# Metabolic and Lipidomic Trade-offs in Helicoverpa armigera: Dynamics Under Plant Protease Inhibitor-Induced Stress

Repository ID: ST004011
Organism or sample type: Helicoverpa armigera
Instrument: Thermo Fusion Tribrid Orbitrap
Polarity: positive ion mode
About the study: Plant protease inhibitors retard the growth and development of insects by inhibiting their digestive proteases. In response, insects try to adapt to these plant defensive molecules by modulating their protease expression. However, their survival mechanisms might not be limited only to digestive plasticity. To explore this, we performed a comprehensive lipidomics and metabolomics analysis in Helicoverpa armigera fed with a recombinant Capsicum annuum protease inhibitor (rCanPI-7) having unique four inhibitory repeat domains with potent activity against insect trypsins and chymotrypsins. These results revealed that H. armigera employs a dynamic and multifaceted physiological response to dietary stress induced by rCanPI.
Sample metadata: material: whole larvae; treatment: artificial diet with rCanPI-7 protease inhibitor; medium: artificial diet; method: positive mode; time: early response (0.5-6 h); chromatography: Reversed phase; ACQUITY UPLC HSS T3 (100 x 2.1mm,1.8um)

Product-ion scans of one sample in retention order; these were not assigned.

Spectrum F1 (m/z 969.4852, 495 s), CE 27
695.490;10 633.214;85 615.204;36 461.202;43 443.822;9 411.119;10 406.840;18 406.806;10 406.763;13 399.821;10 383.463;11 351.059;10 337.271;100 296.950;23 278.938;63 236.903;11 198.973;14 117.980;10

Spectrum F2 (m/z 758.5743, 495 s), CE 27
599.497;5 279.230;28 184.072;100

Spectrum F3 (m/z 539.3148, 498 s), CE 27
142.938;100

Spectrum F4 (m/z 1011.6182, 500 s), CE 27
1011.610;100 772.713;5 749.499;9 604.401;5 510.461;5 483.997;7 409.273;9 218.147;5 218.075;6 121.043;4

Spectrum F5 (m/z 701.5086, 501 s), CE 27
701.503;100 684.479;4 555.433;3 554.452;3 472.025;2 445.264;8 360.314;2 251.794;2 184.072;4 77.946;2 77.944;3

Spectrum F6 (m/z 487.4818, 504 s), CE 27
487.479;100 275.275;1 259.271;5 258.268;11 258.239;5 257.265;12 257.237;10 256.262;6 256.234;8 255.230;3 207.100;1

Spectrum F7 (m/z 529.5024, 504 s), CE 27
529.498;100 467.462;2 318.190;1 312.295;3 311.292;2 301.290;3 300.287;3 284.264;3 283.261;3 273.260;3 272.256;2 256.233;3 255.230;4 245.229;4 245.055;1 244.225;4 207.102;1 200.199;1

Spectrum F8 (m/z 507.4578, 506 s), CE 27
507.454;100 406.787;2 257.265;28 256.262;26 247.131;2 229.235;3 228.231;4 208.104;33 207.100;54

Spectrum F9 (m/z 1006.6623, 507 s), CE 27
731.411;23 691.310;56 653.258;40 635.246;100 599.320;39 581.309;34 563.226;44 543.257;40 527.299;37 525.246;32 487.193;72 471.237;36 469.185;40 415.172;99 377.192;62 321.132;51 259.168;57 219.174;26

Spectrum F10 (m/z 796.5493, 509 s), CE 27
796.544;5 737.467;5 613.476;18 184.072;100 86.096;5

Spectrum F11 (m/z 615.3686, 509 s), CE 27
597.445;7 335.217;100 333.201;9 317.207;6 303.227;4 235.129;11 195.098;22 147.080;11 133.100;68 91.054;5

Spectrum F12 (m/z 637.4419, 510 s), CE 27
637.437;75 357.199;100 355.183;7 343.219;5 339.188;5 325.209;16 257.111;19 217.080;26

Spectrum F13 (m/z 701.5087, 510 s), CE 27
701.503;100 684.477;6 683.493;2 656.477;1 573.443;1 555.432;1 554.450;2 445.264;8 428.237;1 427.254;1 419.248;1 185.076;2 184.072;17 77.946;1 77.944;3

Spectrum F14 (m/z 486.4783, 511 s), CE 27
486.476;100 285.268;5 284.265;6 283.261;2 258.268;5 257.265;8 257.237;4 256.262;5 256.234;6 255.230;3 230.237;3 229.234;7 228.231;5

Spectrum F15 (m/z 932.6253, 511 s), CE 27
259.167;100 203.105;4

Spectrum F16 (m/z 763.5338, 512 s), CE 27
763.528;100 696.565;1 637.441;1 300.351;1 184.072;3

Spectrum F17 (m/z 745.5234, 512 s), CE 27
745.518;100 609.319;1 604.532;1 549.831;1 465.279;4 422.734;1 203.051;1 184.072;11 178.106;1 172.196;1 171.078;1 145.143;1 135.037;1 90.994;1

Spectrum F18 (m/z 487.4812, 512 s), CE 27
487.479;100 286.270;3 285.268;6 284.265;4 283.260;1 259.271;3 258.269;6 258.239;3 257.265;7 257.237;5 256.262;3 256.234;4 255.230;2 231.240;2 230.237;5 229.234;7 228.231;3 207.100;1

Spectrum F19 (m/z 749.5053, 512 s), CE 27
749.499;100 613.438;7 525.104;5 467.247;6 357.200;7 245.772;5 196.110;6 184.072;20 160.169;6

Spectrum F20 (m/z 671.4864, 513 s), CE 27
671.481;100 618.506;1 613.434;1 531.362;2 391.243;4 375.248;3 339.278;1 338.275;1 337.271;2 335.217;13 335.194;1 333.202;1 319.222;3 184.072;9

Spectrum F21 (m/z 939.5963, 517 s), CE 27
939.590;100 661.404;2

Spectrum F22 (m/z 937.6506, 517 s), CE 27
734.420;40 678.358;32 677.356;32 621.293;32 583.241;36 566.234;29 565.231;41 564.228;29 530.306;53 529.303;100 528.301;77 474.244;35 473.241;83 472.238;77 418.181;30 417.178;91 416.176;97 415.173;55

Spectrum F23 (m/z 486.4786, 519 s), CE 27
486.476;100 313.299;1 312.296;1 285.268;5 284.265;7 283.261;3 258.268;4 257.265;6 257.237;3 256.262;4 256.234;5 255.230;3 230.237;4 229.234;8 228.231;6 201.203;1 200.200;1

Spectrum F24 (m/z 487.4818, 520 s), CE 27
487.479;100 314.301;2 313.299;2 312.295;2 286.271;3 285.268;6 284.265;3 259.271;2 258.268;4 258.239;2 257.265;6 257.236;3 256.261;2 256.233;3 230.237;4 229.234;6 228.231;4 201.203;2

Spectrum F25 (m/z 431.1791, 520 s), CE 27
431.246;1 431.177;100 431.122;1 431.108;1

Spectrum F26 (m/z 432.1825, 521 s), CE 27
432.249;1 432.179;100 432.124;1 432.110;1

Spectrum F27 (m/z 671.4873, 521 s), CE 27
671.481;100 665.269;1 618.509;1 613.440;1 571.392;1 531.363;2 391.243;5 389.228;1 375.249;2 357.199;1 340.279;1 339.277;1 338.275;2 337.272;1 335.217;13 333.202;1 319.222;2 184.072;10

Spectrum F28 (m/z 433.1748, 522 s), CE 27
433.248;1 433.177;100

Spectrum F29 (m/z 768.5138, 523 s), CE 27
431.176;100

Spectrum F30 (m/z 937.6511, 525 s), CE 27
734.419;35 733.416;39 678.359;28 621.291;33 583.242;36 566.234;28 565.231;48 564.226;28 530.306;51 529.303;100 528.300;62 474.243;36 473.241;89 472.237;65 418.181;31 417.179;79 416.176;97 415.173;53

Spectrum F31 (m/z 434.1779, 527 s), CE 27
434.176;100 173.500;2 109.100;1

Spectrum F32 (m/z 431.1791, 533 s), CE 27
431.246;1 431.176;100 431.122;1 431.107;1

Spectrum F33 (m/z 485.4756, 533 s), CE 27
485.473;100 312.296;8 311.292;5 284.265;4 283.261;3 257.265;5 256.262;5 256.234;4 255.230;4 229.234;4 228.231;4 201.203;6 200.200;10

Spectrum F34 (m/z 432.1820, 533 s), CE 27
432.249;1 432.235;1 432.179;100 432.124;1 432.110;1

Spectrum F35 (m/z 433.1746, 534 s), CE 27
433.176;100 167.069;2

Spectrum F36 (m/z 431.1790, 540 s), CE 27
431.176;100 158.963;1

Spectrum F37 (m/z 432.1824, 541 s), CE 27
432.248;1 432.179;100 432.123;1 432.110;1

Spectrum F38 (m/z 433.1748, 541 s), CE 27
433.177;100 365.104;1 167.069;1 149.022;1

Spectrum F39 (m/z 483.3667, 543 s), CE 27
208.104;62 207.100;100 147.116;4

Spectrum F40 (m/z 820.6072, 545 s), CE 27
820.607;5 761.467;5 637.476;15 184.072;100 86.096;4

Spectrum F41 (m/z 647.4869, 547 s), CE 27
647.481;100 547.393;2 488.443;2 391.243;10 335.217;13 206.189;3 184.072;34

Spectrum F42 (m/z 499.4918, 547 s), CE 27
499.488;100 284.265;6 283.262;4 275.276;1 271.280;1 270.276;1 270.249;7 269.246;6 257.265;9 256.262;8 256.233;1 255.230;1 243.250;5 242.246;5 228.230;1 226.950;4 158.963;4 90.976;3

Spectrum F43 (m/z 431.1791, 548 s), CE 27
431.176;100 226.950;1 158.963;1 90.976;1

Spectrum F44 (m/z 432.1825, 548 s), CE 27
432.179;100 133.085;1 89.059;1

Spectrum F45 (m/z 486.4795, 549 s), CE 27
486.476;100 313.298;5 312.295;4 285.267;3 284.264;4 283.261;2 258.268;2 257.265;6 257.236;3 256.261;4 256.233;5 255.230;2 230.237;2 229.234;5 228.231;4 202.206;2 201.203;4 200.199;4

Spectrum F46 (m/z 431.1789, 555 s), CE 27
431.176;100 226.950;1 165.090;1 158.963;3 90.976;2

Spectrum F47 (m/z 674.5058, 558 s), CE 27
674.500;100 534.380;1 394.262;1 393.258;1 392.246;3 391.243;2 338.236;3 337.232;3 336.221;5 335.217;6 185.075;2 184.072;12 133.085;1

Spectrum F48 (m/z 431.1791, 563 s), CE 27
431.176;100 226.950;3 167.069;1 165.090;1 158.963;4 90.976;3

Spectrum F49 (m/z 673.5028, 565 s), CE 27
673.497;22 184.072;100

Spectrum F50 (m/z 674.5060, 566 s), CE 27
674.500;18 185.076;15 184.072;100

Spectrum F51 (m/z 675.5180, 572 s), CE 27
675.512;100 393.258;5 339.287;1 337.233;11 186.076;3 185.076;6 184.072;21 75.059;1 75.056;3

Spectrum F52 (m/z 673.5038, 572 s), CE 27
673.497;17 184.072;100

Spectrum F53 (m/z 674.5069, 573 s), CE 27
674.500;20 185.076;15 184.072;100

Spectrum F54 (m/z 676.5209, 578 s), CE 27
676.516;100 613.478;1 394.262;3 393.258;2 340.824;1 338.236;6 337.233;6 277.214;1 186.077;3 185.076;4 184.072;11

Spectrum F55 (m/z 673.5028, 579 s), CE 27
673.497;16 184.072;100

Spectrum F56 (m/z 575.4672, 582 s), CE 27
575.459;64 277.214;100 259.204;24 189.111;21 179.142;50 163.111;35 161.131;76 151.111;57 135.116;30 133.100;37 125.095;31 121.101;19 119.085;22 99.080;58 97.101;23 95.085;51 93.069;20 81.069;35

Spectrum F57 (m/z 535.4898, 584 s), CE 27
535.485;100 285.297;2 284.293;1 257.265;26 256.262;27 207.100;1

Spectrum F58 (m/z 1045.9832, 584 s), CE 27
534.482;100 256.262;17

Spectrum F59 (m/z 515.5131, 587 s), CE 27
515.510;100 313.299;1 312.296;1 286.298;1 286.271;4 285.294;1 285.268;7 284.265;6 283.261;2 259.271;3 258.268;8 257.265;9 256.262;4 230.237;1 229.234;1 228.231;1

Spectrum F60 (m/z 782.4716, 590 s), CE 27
186.076;8 185.075;23 184.072;100

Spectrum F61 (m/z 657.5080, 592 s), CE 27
657.501;100 614.439;1 597.527;1 591.006;1 573.424;1 516.462;3 498.462;3 377.264;3 375.247;2 371.055;1 337.272;1 321.991;1 321.238;8 319.223;1 206.189;1 204.173;2 184.072;3 159.171;1

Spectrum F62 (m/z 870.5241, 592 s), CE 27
802.530;53 743.457;48 619.466;100 597.484;16 146.981;32 86.096;11

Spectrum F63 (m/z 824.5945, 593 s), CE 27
780.549;7 641.507;7 184.072;100

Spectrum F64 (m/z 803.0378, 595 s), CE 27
744.462;7 743.458;25 620.469;24 619.466;100 598.488;4 597.484;18 184.072;8 146.981;57 86.096;15

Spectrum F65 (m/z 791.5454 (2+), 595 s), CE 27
803.534;5 802.530;23 780.549;11 743.457;18 620.469;5 619.466;31 597.484;4 184.072;100 146.981;10 86.096;6

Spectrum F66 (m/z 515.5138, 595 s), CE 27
515.510;100 314.301;1 313.299;2 312.296;1 286.299;1 286.270;3 285.268;7 284.264;5 283.261;1 259.271;3 258.268;7 257.265;8 257.238;1 256.262;4 235.223;1 230.236;1 229.234;2 228.231;1

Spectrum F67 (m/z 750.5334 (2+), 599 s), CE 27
803.533;19 802.531;37 744.461;16 743.458;38 698.525;22 697.521;54 691.423;10 639.451;36 638.448;100 620.470;24 619.466;66 597.485;7 567.436;14 561.484;25 515.459;18 514.456;62 146.981;35 86.096;18

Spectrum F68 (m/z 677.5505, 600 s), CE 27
186.076;13 185.076;29 184.072;100

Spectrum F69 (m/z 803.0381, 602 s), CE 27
744.461;7 743.458;26 620.469;25 619.466;100 598.488;4 597.484;19 184.072;33 146.981;57 86.096;15

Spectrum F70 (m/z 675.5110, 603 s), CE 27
184.072;100

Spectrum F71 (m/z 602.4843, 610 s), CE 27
602.479;100 549.485;1 320.226;4 319.222;4 95.085;1

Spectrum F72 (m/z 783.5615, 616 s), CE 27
186.076;14 185.076;25 184.072;100

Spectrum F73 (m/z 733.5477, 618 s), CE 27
186.076;29 185.076;37 184.072;100

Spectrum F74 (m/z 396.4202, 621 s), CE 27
396.417;100 228.231;1
